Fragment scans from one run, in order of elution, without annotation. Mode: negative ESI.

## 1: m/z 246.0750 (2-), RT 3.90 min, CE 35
59.013,3
79.957,1
96.960,100
125.941,2
130.992,1
143.952,7
185.962,3
203.973,5
246.075,53
395.190,2

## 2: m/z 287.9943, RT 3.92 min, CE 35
59.013,100
125.941,1
143.951,3
185.962,1
203.972,2
227.972,2

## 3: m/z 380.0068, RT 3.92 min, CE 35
150.018,9
151.025,100
260.971,2
319.984,2

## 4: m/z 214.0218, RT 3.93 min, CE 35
41.998,4
61.988,100
151.026,5

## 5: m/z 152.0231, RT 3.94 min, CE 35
40.019,2
41.998,100
42.995,6
43.001,22
52.019,1
53.022,1
65.998,2
67.001,1
109.023,3
152.023,5

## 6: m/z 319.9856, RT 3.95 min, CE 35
79.957,10
106.028,16
107.012,12
133.015,20
136.957,11
150.018,100
151.025,17
218.961,26
235.963,14
260.971,17

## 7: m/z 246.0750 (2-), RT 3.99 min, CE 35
59.013,4
79.957,1
96.960,100
125.941,3
130.992,2
143.952,9
185.962,5
203.973,7
246.075,47
395.190,2

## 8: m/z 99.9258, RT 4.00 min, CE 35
59.013,100
99.925,2

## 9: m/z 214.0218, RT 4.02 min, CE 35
41.998,5
45.993,1
61.988,100
151.025,4

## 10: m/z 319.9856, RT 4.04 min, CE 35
79.957,12
106.028,18
107.012,11
133.015,22
150.018,100
151.025,16
217.953,10
218.961,30
235.964,16
260.971,18

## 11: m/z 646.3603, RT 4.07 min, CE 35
151.025,100

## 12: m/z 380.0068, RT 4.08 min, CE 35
150.018,9
151.025,100
260.971,2
319.984,1

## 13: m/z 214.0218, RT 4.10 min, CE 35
41.998,5
61.988,100
151.026,4

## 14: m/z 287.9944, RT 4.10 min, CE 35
59.013,100
143.951,3
203.972,3
227.972,2

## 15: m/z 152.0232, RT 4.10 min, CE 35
40.019,2
41.022,2
41.998,100
42.995,8
43.001,20
53.022,1
65.998,2
67.001,2
109.023,4
152.023,5

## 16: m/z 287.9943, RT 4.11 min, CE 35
59.013,100
60.017,12
144.951,2
151.026,1
204.973,2
228.974,1

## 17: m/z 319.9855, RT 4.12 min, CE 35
79.957,10
106.028,16
107.012,12
133.015,20
136.957,11
150.018,100
151.025,13
218.961,22
235.963,12
260.971,17

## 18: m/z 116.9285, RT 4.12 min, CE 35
59.013,2
71.050,100
99.925,61
115.040,1
116.928,35

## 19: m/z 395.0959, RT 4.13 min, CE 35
151.025,100
152.029,1

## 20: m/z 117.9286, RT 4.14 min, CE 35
59.013,5
71.050,100
72.053,11
100.925,16
117.928,9

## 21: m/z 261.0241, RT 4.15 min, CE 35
54.990,1
59.013,4
108.020,3
109.916,1
122.866,1
128.014,1
137.060,2
151.025,100
154.992,2
185.853,1

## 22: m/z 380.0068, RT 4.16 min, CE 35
150.018,9
151.025,100
260.971,1
319.984,2

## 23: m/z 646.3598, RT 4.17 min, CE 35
151.026,100

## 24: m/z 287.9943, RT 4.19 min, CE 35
59.013,100
143.951,3
203.972,3
227.972,2

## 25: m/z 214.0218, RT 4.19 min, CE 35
41.998,5
61.988,100
151.025,4

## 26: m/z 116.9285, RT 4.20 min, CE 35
59.013,2
71.050,100
99.925,78
115.040,1
116.928,46

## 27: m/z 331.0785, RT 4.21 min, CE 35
87.008,100
110.024,2
151.025,4

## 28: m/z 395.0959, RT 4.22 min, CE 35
151.025,100
152.029,1

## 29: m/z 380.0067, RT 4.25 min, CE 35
135.031,3
136.034,1
150.018,9
151.025,100
260.971,1
319.984,2

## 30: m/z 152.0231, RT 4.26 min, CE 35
40.019,2
41.022,1
41.998,100
42.995,7
43.001,21
53.022,1
65.998,2
67.002,2
109.023,3
152.023,6

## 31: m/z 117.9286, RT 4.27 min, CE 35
59.013,7
71.050,100
72.053,10
100.925,29
117.928,17

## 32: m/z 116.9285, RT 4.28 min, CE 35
44.998,1
59.013,3
71.050,85
99.925,100
116.928,57

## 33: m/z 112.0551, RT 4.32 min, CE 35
40.006,5
41.014,100
41.998,14
68.001,9

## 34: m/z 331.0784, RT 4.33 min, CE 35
87.008,100
88.012,1
89.013,2
89.024,6

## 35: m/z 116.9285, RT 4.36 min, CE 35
59.013,2
71.050,53
99.925,100
116.928,60

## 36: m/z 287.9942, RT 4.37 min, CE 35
59.013,100
125.941,1
143.951,4
203.972,3
227.972,2

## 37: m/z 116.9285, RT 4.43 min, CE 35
59.013,2
71.050,32
99.925,100
116.928,56

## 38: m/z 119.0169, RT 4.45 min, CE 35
59.013,100

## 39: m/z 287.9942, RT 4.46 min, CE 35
59.013,100
143.951,3
203.972,3
227.972,1

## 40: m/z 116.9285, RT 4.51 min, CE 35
59.013,2
71.050,24
99.925,100
116.928,56

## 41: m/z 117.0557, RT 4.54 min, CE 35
59.013,2
71.050,21
99.925,100
117.055,9

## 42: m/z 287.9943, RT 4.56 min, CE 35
59.013,100
125.941,1
143.951,3
203.972,3
227.972,2

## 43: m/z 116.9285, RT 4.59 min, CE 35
59.013,2
71.050,19
99.925,100
116.928,58

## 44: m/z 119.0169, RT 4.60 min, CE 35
59.013,100

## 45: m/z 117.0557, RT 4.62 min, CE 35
59.013,2
71.050,20
99.925,100
117.055,8

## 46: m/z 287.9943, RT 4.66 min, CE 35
59.013,100
143.951,3
203.972,3
227.972,2

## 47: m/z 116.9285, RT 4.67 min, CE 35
59.013,2
71.050,15
99.925,100
116.928,58

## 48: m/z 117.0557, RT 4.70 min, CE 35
59.013,2
71.050,15
99.925,100
117.055,7

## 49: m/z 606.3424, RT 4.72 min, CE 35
87.008,100
279.232,11
307.264,1
504.310,3

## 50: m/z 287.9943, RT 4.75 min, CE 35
59.013,100
125.941,1
143.951,4
203.972,3
227.972,2

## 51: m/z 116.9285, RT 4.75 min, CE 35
59.013,2
71.050,13
99.925,100
116.928,57

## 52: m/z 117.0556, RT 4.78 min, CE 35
59.013,2
71.050,12
99.925,100
117.055,6

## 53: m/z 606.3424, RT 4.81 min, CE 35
87.008,100
279.232,10
307.264,1
504.310,2

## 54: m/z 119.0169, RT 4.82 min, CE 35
59.013,100

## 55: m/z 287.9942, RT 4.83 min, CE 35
59.013,100
143.951,3
203.972,3
227.972,2

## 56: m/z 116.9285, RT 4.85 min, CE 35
59.013,3
71.050,11
99.925,100
116.928,55

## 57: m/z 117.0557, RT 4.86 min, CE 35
59.013,3
71.050,12
99.925,100
117.055,6

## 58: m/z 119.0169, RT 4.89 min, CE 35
59.013,100

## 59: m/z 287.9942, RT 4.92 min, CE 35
59.013,100
143.951,3
203.972,3
227.972,2

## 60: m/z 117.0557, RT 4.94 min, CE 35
59.013,3
60.975,1
71.050,12
99.925,100
117.055,5

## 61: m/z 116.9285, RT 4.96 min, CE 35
59.013,4
71.050,12
99.925,100
116.928,55

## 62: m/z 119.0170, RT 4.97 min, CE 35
59.013,100

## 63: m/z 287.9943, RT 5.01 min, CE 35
59.013,100
143.951,3
203.972,3
227.972,2

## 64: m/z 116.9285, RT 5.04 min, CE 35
41.003,1
59.013,4
60.975,1
71.050,12
99.925,100
116.928,57

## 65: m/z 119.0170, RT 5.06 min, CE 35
59.013,100

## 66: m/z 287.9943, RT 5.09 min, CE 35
59.013,100
143.951,3
203.972,3
227.972,2

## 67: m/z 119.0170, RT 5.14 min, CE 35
59.013,100

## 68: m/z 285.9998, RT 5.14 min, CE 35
59.013,100
64.012,2
141.957,3
203.925,1

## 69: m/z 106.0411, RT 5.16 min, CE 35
44.998,44
45.993,100
46.001,15
54.012,9
106.041,35

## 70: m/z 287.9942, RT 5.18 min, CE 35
59.013,100
125.941,1
143.951,3
185.962,2
203.972,2
227.972,2

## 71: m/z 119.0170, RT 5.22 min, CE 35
59.013,100

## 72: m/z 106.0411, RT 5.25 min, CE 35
44.998,42
45.993,100
46.001,34
54.936,11
86.109,11
100.903,12
106.041,67

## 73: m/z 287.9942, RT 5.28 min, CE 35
59.013,100
125.941,1
143.951,4
185.962,2
203.972,2
227.972,2

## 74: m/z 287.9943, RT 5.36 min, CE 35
59.013,100
143.951,3
203.972,3
227.972,2

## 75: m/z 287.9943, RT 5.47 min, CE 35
59.013,100
60.017,11
143.952,1
144.952,2

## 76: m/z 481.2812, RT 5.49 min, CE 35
75.008,3
78.959,9
85.029,2
113.024,2
152.995,3
168.043,4
224.069,9
225.072,4
255.232,49
256.235,100

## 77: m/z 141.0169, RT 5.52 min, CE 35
59.013,100
126.032,1

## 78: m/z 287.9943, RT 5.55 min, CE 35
59.013,100
125.941,1
143.951,3
185.962,2
203.972,2
227.972,2

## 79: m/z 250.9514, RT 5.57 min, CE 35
68.995,67
87.008,16
99.925,6
103.040,5
109.933,100
112.985,32
120.949,5
150.018,80
151.025,9
250.951,7

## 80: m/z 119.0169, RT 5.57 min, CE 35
59.013,100

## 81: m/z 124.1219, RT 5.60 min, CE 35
41.998,14
60.029,6
61.988,15
66.035,12
73.053,5
79.957,7
94.029,14
108.979,5
124.121,100

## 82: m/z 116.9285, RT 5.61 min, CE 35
59.013,4
60.975,1
71.050,4
99.925,100
116.928,62

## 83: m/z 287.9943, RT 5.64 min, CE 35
59.013,100
143.951,4
203.972,3
227.972,1

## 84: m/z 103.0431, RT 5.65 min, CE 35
41.998,1
55.019,1
57.034,100
59.013,1
73.029,4
85.029,1
101.024,1
103.040,39

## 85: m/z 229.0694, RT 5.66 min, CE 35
57.034,18
59.013,3
103.040,100

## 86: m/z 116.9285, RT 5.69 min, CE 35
59.013,4
71.050,4
75.008,1
99.925,100
116.928,59

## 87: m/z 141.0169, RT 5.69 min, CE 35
59.013,100

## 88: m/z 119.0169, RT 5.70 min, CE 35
59.013,100

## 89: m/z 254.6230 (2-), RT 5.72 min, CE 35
74.024,88
79.957,3
96.960,100
98.955,3
154.947,3
178.295,3
254.623,62
311.132,3
435.221,10
436.225,2

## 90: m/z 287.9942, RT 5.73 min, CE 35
59.013,100
143.951,3
203.972,3
227.972,1

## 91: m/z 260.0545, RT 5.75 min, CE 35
81.053,6
129.013,6
134.061,80
178.050,100
191.026,6
224.078,9

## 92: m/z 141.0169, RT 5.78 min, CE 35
59.013,100

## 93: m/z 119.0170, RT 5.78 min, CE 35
59.013,100

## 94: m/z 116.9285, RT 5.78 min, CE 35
59.013,4
60.975,1
71.050,4
75.008,1
99.925,100
116.928,56

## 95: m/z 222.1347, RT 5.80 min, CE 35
59.013,100

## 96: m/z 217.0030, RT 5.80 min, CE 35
59.013,100
68.995,2
132.981,1
174.992,6

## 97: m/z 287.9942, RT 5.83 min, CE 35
59.013,100
60.017,12
68.995,2
96.960,2
103.040,2
112.985,2
143.951,1
144.952,3
204.973,1
228.974,1

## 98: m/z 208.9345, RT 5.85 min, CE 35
47.018,9
59.013,67
60.022,9
68.995,100
92.928,15
112.985,33
154.830,9
154.947,11
193.225,9
207.012,9

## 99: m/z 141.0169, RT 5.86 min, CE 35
59.013,100

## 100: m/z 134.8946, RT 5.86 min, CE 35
97.931,1
99.925,79
134.894,100

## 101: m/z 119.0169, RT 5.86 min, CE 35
59.013,100

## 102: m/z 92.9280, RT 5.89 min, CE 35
59.013,100
60.017,5
64.006,8
65.014,14
65.016,3
65.998,5
72.889,3
92.928,44

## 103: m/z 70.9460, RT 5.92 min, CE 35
41.003,100
41.302,52
46.429,64
46.482,60
50.289,58
60.590,79
61.688,59
63.290,65
63.399,62
66.920,69

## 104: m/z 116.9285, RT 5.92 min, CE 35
41.003,1
59.013,5
71.050,4
73.029,1
99.925,100
116.928,55

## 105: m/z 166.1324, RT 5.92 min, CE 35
41.998,3
66.973,3
68.995,3
78.975,2
79.956,3
87.900,2
122.142,4
124.121,100
154.937,3
166.132,8

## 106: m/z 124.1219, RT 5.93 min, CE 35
41.998,9
53.952,7
66.035,20
94.029,17
124.121,100

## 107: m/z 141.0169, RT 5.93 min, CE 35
41.998,1
59.013,100
70.946,2

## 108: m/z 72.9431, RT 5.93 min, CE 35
40.087,92
45.245,97
62.425,96
64.925,100

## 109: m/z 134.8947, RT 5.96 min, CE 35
97.931,1
99.925,67
134.894,100

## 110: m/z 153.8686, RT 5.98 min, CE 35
41.998,27
46.043,19
47.001,24
51.947,24
102.025,22
153.868,100

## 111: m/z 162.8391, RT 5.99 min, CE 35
41.939,24
48.968,24
59.014,50
103.040,33
118.992,74
119.050,24
119.086,46
134.832,28
136.889,23
162.838,100

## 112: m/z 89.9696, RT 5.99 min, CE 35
41.003,24
43.018,100
44.022,11

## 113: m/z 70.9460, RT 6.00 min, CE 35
45.821,74
47.019,75
49.974,72
49.975,74
50.728,90
54.146,100
61.236,89

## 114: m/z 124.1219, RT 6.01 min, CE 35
49.040,9
51.035,9
66.035,19
78.067,10
94.030,19
124.121,100

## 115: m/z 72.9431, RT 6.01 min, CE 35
40.101,100
42.152,80
43.669,84
48.653,94
56.463,85
57.104,94
63.074,94
64.097,91
67.579,91

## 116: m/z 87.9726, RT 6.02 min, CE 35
41.998,100
45.471,51
50.728,64
53.364,52
54.706,47
62.807,48
66.674,44
71.847,46
75.934,43
76.452,47

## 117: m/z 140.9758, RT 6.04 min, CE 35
59.013,100
70.946,16
96.997,3
100.908,4

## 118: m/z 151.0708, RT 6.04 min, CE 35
41.998,8
59.013,21
73.921,4
86.051,36
88.067,100
106.077,73
118.899,20
151.070,12

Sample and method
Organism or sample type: Homo sapiens
MS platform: Thermo Orbitrap Fusion Lumos Tribrid
Study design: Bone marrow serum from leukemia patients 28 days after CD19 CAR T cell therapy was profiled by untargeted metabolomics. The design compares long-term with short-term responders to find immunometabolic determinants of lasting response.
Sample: time: day 28 after CAR T infusion; method: HILIC negative; treatment: CD19 CAR T cell therapy; material: bone marrow serum; clinical group: leukemia, short-term responder to CD19 CAR T therapy
Study: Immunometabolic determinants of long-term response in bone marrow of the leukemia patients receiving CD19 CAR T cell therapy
